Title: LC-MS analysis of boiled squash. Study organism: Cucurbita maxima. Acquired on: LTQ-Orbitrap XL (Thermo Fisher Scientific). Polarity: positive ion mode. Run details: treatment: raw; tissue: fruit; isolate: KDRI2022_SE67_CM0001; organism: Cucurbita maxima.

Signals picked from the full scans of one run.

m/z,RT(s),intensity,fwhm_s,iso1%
1011.491,1114,1.4e5,8,93
464.074,1114,8.7e4,8,-
462.197,1114,7.3e4,8,-
355.171,1116,2.2e5,8,14
403.160,1116,1.4e5,8,-
259.081,1116,1.3e5,8,-
441.115,1116,1.2e5,10,16
827.294,1116,1.1e5,8,41
229.043,1116,1.0e5,8,-
176.092,1116,9.6e4,8,-
401.180,1117,6.4e5,8,19
239.128,1117,3.4e5,8,12
446.238,1117,1.9e5,10,23
367.211,1117,1.4e5,8,-
547.275,1117,1.4e5,8,22
564.301,1119,2.0e5,8,28
400.217,1121,4.6e5,10,18
461.180,1121,1.8e5,8,25
428.249,1121,1.4e5,8,16
496.217,1121,9.0e4,8,-
538.231,1121,7.9e4,7,-
396.186,1122,1.5e5,8,14
758.359,1122,1.1e5,8,40
217.107,1122,9.5e4,8,-
485.259,1122,8.2e4,7,-
133.065,1124,4.4e5,5,-
384.186,1124,3.3e5,8,15
376.179,1124,1.8e5,7,20
834.375,1124,1.6e5,8,39
441.233,1126,4.5e5,8,21
349.149,1126,2.0e5,8,17
337.086,1127,1.1e5,8,-
330.155,1127,9.3e4,8,-
458.259,1127,9.0e4,8,-
596.327,1127,8.2e4,7,-
645.272,1129,3.7e5,60,29
854.402,1129,2.8e5,7,38
675.322,1129,2.2e5,7,37
657.312,1129,1.4e5,7,26
762.275,1131,5.7e5,8,31
235.175,1131,1.4e5,68,-
217.097,1132,2.3e5,9,-
412.217,1132,2.2e5,15,19
235.185,1132,1.6e5,21,-
188.071,1132,1.2e5,9,-
343.175,1132,1.1e5,8,21
144.982,1134,5.9e5,12,-
215.081,1134,8.8e4,9,-
486.215,1134,7.5e4,15,24
171.149,1136,7.2e5,16,-
400.218,1136,4.6e5,7,16
471.186,1136,4.1e5,9,21
506.223,1136,4.0e5,9,28
489.196,1136,3.3e5,10,22
534.254,1136,1.9e5,9,22
428.249,1136,1.5e5,7,20
223.133,1136,9.4e4,10,-
691.317,1138,4.3e5,7,33
546.291,1138,3.9e5,7,28
708.344,1138,1.7e5,9,36
367.211,1138,1.4e5,7,-
303.195,1138,8.1e4,9,22
349.201,1139,2.8e5,10,21
448.181,1139,1.1e5,7,-
130.159,1141,4.1e5,14,8
410.238,1141,1.5e5,9,17
416.285,1141,9.3e4,9,-
219.170,1141,8.3e4,9,-
562.286,1143,5.2e5,9,27
365.196,1143,2.3e5,7,21
114.091,1143,1.5e5,9,-
393.129,1143,1.2e5,9,-
320.124,1143,1.1e5,9,15
545.259,1143,8.0e4,12,-
174.112,1143,8.0e4,9,-
736.323,1145,2.4e5,9,37
719.297,1145,1.7e5,7,32
423.179,1146,6.1e5,9,19
468.237,1146,5.5e5,9,20
441.233,1146,1.9e5,9,22
445.161,1146,1.2e5,9,-
293.116,1146,1.0e5,9,-
132.102,1150,6.2e5,17,-
531.280,1150,4.7e5,7,28
351.216,1150,2.8e5,7,22
556.239,1150,2.5e5,9,27
176.092,1150,2.2e5,7,-
248.113,1150,2.1e5,7,-
383.204,1150,1.7e5,16,-
521.202,1150,1.5e5,9,-
576.338,1150,1.2e5,9,32
450.197,1150,9.6e4,9,17
338.144,1150,9.0e4,10,-
360.126,1150,8.1e4,7,-
333.206,1150,7.9e4,7,-
820.317,1152,2.9e5,9,36
835.353,1152,1.4e5,7,39
100.112,1152,1.1e5,134,-
406.207,1153,1.3e5,8,-
235.176,1153,1.1e5,22,-
840.423,1153,9.5e4,9,-
430.228,1155,2.2e5,7,17
458.259,1155,2.1e5,8,19
347.124,1155,7.9e4,8,-
227.128,1155,7.7e4,8,-
145.050,1157,1.9e5,56,-
195.088,1158,6.0e5,17,-
439.157,1158,5.0e5,10,19
816.386,1158,2.7e5,8,37
398.202,1158,2.6e5,6,14
487.139,1158,1.7e5,10,19
850.371,1158,1.4e5,6,-
455.131,1158,1.3e5,10,15
107.048,1158,1.1e5,6,-
1018.499,1158,1.0e5,8,89
219.123,1158,8.9e4,8,-
524.095,1158,8.7e4,6,22
108.053,1158,8.1e4,6,-
428.249,1160,5.9e5,8,20
435.150,1160,3.4e5,8,20
295.102,1160,1.6e5,8,-
405.173,1160,1.4e5,8,15
480.207,1160,1.3e5,10,25
821.342,1160,1.2e5,8,-
812.991,1160,1.1e5,43,-
782.402,1160,9.2e4,7,-
251.149,1160,8.1e4,8,-
552.301,1161,1.0e5,8,27
376.179,1161,8.1e4,8,-
275.124,1161,7.5e4,8,-
562.286,1163,4.3e5,7,29
556.239,1163,4.2e5,7,23
349.128,1163,3.0e5,9,17
568.296,1163,2.8e5,7,21
545.259,1163,2.5e5,7,24
521.202,1163,1.8e5,9,28
163.075,1163,1.3e5,7,-
383.206,1163,8.5e4,7,27
584.270,1163,8.2e4,10,-
209.154,1165,5.2e5,5,12
613.270,1167,6.1e5,9,28
406.243,1167,4.8e5,9,18
434.275,1167,3.1e5,9,26
289.164,1167,2.7e5,9,13
261.087,1167,2.5e5,9,12
451.217,1167,2.0e5,9,17
334.140,1167,1.6e5,9,-
635.252,1167,9.4e4,9,-
144.982,1168,5.5e5,7,-
505.181,1168,4.9e5,9,22
562.249,1168,3.6e5,9,25
404.155,1168,1.3e5,9,-
658.328,1168,1.3e5,9,-
492.244,1168,1.2e5,9,22
432.186,1168,8.6e4,9,-
708.344,1170,4.6e5,9,36
736.375,1170,1.1e5,7,29
337.139,1170,8.9e4,10,-
333.206,1170,8.6e4,10,-
367.211,1172,5.0e5,9,20
402.248,1172,2.0e5,9,20
349.201,1172,1.6e5,9,15
385.222,1172,1.1e5,7,-
964.396,1174,5.1e5,7,46
199.087,1174,2.4e5,7,-
530.296,1174,8.7e4,12,24
144.982,1175,6.1e5,22,-
570.218,1175,8.9e4,9,29
808.360,1177,5.0e5,9,37
791.333,1177,2.1e5,9,40
391.196,1177,1.8e5,9,24
436.254,1177,1.1e5,9,21
700.354,1177,9.7e4,7,33
408.223,1177,7.8e4,9,-
404.228,1179,4.5e5,8,22
248.113,1179,1.9e5,8,-
420.186,1179,1.2e5,12,24
191.143,1179,9.5e4,7,-
486.215,1181,4.7e5,8,21
428.249,1181,2.5e5,8,18
789.085,1181,1.1e5,8,139
340.160,1181,1.0e5,10,-
460.311,1181,8.7e4,8,17
432.280,1181,8.4e4,7,-
102.128,1182,6.7e5,39,-
675.322,1182,6.2e5,8,31
720.380,1182,2.2e5,6,33
235.184,1182,1.4e5,75,-
657.312,1182,1.2e5,8,30
697.304,1182,7.2e4,8,45
940.402,1182,7.2e4,8,43
291.174,1184,3.0e5,8,13
1164.526,1185,3.5e5,6,56
235.175,1185,1.4e5,20,-
422.238,1185,8.4e4,8,-
786.302,1185,8.3e4,8,30
800.313,1185,8.1e4,8,-
409.183,1187,6.7e5,8,19
790.422,1187,4.0e5,8,45
457.165,1187,1.8e5,8,23
235.186,1187,1.7e5,54,-
460.290,1187,1.0e5,10,27
149.096,1187,7.3e4,8,-
795.377,1188,2.2e5,8,43
773.396,1188,1.9e5,7,-
995.475,1188,1.5e5,8,48
1003.512,1188,1.5e5,8,87
494.121,1188,1.2e5,8,-
425.157,1188,1.1e5,8,-
189.127,1188,9.6e4,8,-
536.234,1192,1.5e5,7,22
483.197,1192,1.3e5,10,23
474.197,1192,7.6e4,7,-
454.164,1194,2.6e5,7,23
422.165,1194,2.2e5,8,18
352.196,1194,7.4e4,8,-
380.228,1195,2.6e5,8,15
676.354,1195,1.4e5,8,37
450.197,1195,9.8e4,10,20
144.982,1200,5.6e5,25,-
332.152,1200,1.1e5,8,-
434.202,1202,6.0e5,8,19
359.170,1202,2.3e5,8,17
462.233,1202,1.6e5,8,22
486.215,1204,5.6e5,7,23
645.275,1204,4.6e5,8,32
690.333,1204,3.3e5,7,33
303.159,1204,2.0e5,8,14
667.257,1204,1.1e5,7,25
158.003,1205,6.9e5,18,-
195.088,1205,5.5e5,185,-
675.322,1205,9.2e4,8,-
638.302,1207,7.0e5,8,33
413.180,1207,3.7e5,10,18
356.191,1207,3.0e5,8,16
612.276,1207,2.5e5,8,18
615.226,1207,2.1e5,8,21
396.186,1207,1.5e5,8,17
431.191,1207,1.3e5,8,21
424.217,1207,8.5e4,10,-
1202.505,1207,8.3e4,5,-
384.222,1207,8.2e4,8,-
1106.534,1207,8.0e4,8,102
233.168,1207,7.7e4,123,-
238.201,1209,1.8e5,30,11
169.076,1210,3.6e5,8,10
805.313,1210,3.3e5,8,41
231.113,1210,3.1e5,6,13
850.370,1210,1.5e5,8,40
480.168,1210,1.1e5,8,-
632.273,1210,1.0e5,10,31
495.197,1213,2.1e5,8,18
333.191,1213,1.0e5,8,-
369.191,1213,7.9e4,8,-
742.364,1215,9.8e4,8,50
504.338,1215,7.9e4,8,-
594.239,1215,7.9e4,10,24
434.202,1217,2.0e5,10,20
345.144,1217,9.7e4,8,16
462.233,1217,8.2e4,8,-
568.296,1218,5.7e5,8,26
359.170,1218,2.8e5,8,20
404.228,1218,2.6e5,8,20
596.327,1218,1.3e5,10,30
209.154,1218,1.0e5,8,-
210.076,1218,7.9e4,8,-
389.155,1220,7.2e5,8,16
166.086,1220,2.0e5,8,-
417.187,1220,1.9e5,8,21
376.196,1220,7.6e4,8,-
490.171,1222,2.2e5,8,19
540.228,1222,1.0e5,8,-
676.354,1223,2.3e5,8,37
235.175,1223,1.4e5,15,-
556.239,1223,1.4e5,8,37
351.216,1223,7.4e4,8,-
659.327,1223,7.2e4,8,-
398.202,1225,2.9e5,10,19
426.233,1225,1.8e5,8,19
275.215,1225,1.7e5,181,-
404.191,1226,1.1e5,10,-
462.179,1226,1.0e5,8,-
432.223,1226,9.4e4,8,-
438.169,1228,1.1e5,8,-
417.173,1230,3.1e5,8,17
806.402,1230,1.6e5,6,-
295.102,1230,1.3e5,8,-
1007.507,1230,9.0e4,8,94
354.145,1230,8.3e4,8,-
419.149,1230,8.0e4,8,-
408.213,1230,7.7e4,8,-
238.071,1230,7.5e4,10,-
681.277,1231,2.5e5,6,34
690.333,1231,1.3e5,10,36
248.113,1231,1.1e5,8,-
366.206,1233,1.5e5,8,-
321.148,1233,1.4e5,8,12
488.234,1233,7.5e4,8,-
530.296,1234,1.2e5,8,-
144.982,1238,5.4e5,26,-
469.181,1238,3.8e5,7,21
486.208,1238,3.3e5,7,21
514.239,1238,1.6e5,8,23
653.282,1238,1.0e5,10,40
102.091,1240,4.0e5,277,-
690.297,1240,1.8e5,7,35
786.282,1240,1.7e5,8,44
595.166,1240,1.1e5,8,-
763.206,1240,8.6e4,7,-
465.208,1243,1.5e5,8,13
225.148,1245,1.5e5,10,11
351.118,1245,8.2e4,8,-
816.292,1246,4.8e5,8,42
349.201,1246,4.7e5,8,17
829.350,1246,4.6e5,8,39
529.264,1246,2.9e5,8,27
492.244,1246,2.9e5,8,21
625.176,1246,2.7e5,8,25
793.216,1246,1.8e5,8,39
235.187,1246,9.3e4,25,-
367.211,1246,8.2e4,8,-
1195.528,1246,7.4e4,8,113
574.322,1248,2.4e5,8,29
612.285,1248,1.4e5,10,30
550.192,1248,1.2e5,8,22
438.269,1248,9.3e4,8,-
551.246,1248,9.2e4,10,32
410.238,1248,9.0e4,8,-
520.275,1248,9.0e4,8,-
448.181,1249,2.9e5,10,19
520.181,1249,2.4e5,8,26
385.160,1251,2.2e5,8,15
473.202,1251,1.5e5,8,-
566.244,1251,1.2e5,10,21
476.212,1251,1.2e5,8,-
413.192,1251,1.0e5,8,-
171.149,1253,5.8e5,92,-
326.181,1253,2.0e5,8,-
490.228,1253,9.6e4,8,-
248.113,1253,9.0e4,9,-
354.212,1253,8.0e4,8,-
235.175,1254,1.7e5,51,-
718.328,1256,3.9e5,9,35
393.154,1256,2.8e5,9,19
218.102,1256,1.6e5,10,-
511.217,1256,1.2e5,9,26
728.350,1256,9.1e4,17,33
375.144,1256,8.6e4,9,-
695.252,1256,8.5e4,9,24
414.233,1258,3.2e5,9,17
442.264,1258,1.1e5,9,-
542.259,1260,3.9e5,7,30
492.244,1260,2.9e5,10,22
662.302,1260,2.7e5,7,29
570.291,1260,1.7e5,9,29
520.275,1260,1.3e5,9,32
412.218,1260,9.9e4,10,-
345.169,1260,8.2e4,7,-
235.175,1261,1.7e5,51,-
548.306,1261,1.5e5,8,29
748.302,1263,6.4e5,8,37
776.334,1263,1.7e5,8,35
546.291,1265,2.5e5,10,28
731.276,1265,1.7e5,6,37
762.354,1265,1.3e5,8,37
405.188,1266,2.4e5,8,21
540.244,1266,2.0e5,10,25
782.432,1266,1.9e5,6,38
991.480,1266,1.8e5,8,52
538.213,1266,1.7e5,8,18
456.295,1266,1.6e5,8,26
1001.515,1266,8.8e4,10,129
219.101,1266,8.3e4,6,-
398.202,1268,3.2e5,13,18
436.254,1268,2.6e5,8,21
143.070,1268,1.6e5,7,-
209.154,1268,1.5e5,10,-
211.133,1268,1.5e5,7,9
406.243,1268,1.2e5,8,-
363.165,1268,1.1e5,13,17
225.148,1269,5.6e5,8,13
426.233,1269,1.7e5,13,17
183.092,1269,1.3e5,8,-
409.183,1269,1.2e5,8,-
385.185,1271,1.5e5,10,19
276.180,1271,9.2e4,8,-
544.275,1271,8.6e4,8,-
205.122,1271,8.4e4,8,-
718.274,1271,8.0e4,7,-
352.160,1273,1.9e5,10,14
380.191,1273,7.8e4,10,-
158.003,1275,5.7e5,37,-
798.302,1275,1.7e5,9,40
464.206,1275,1.2e5,10,20
681.277,1275,1.2e5,9,38
673.306,1276,3.1e5,9,35
691.317,1276,3.1e5,9,33
683.292,1276,1.8e5,20,38
394.243,1276,1.6e5,9,-
460.181,1276,1.3e5,7,-
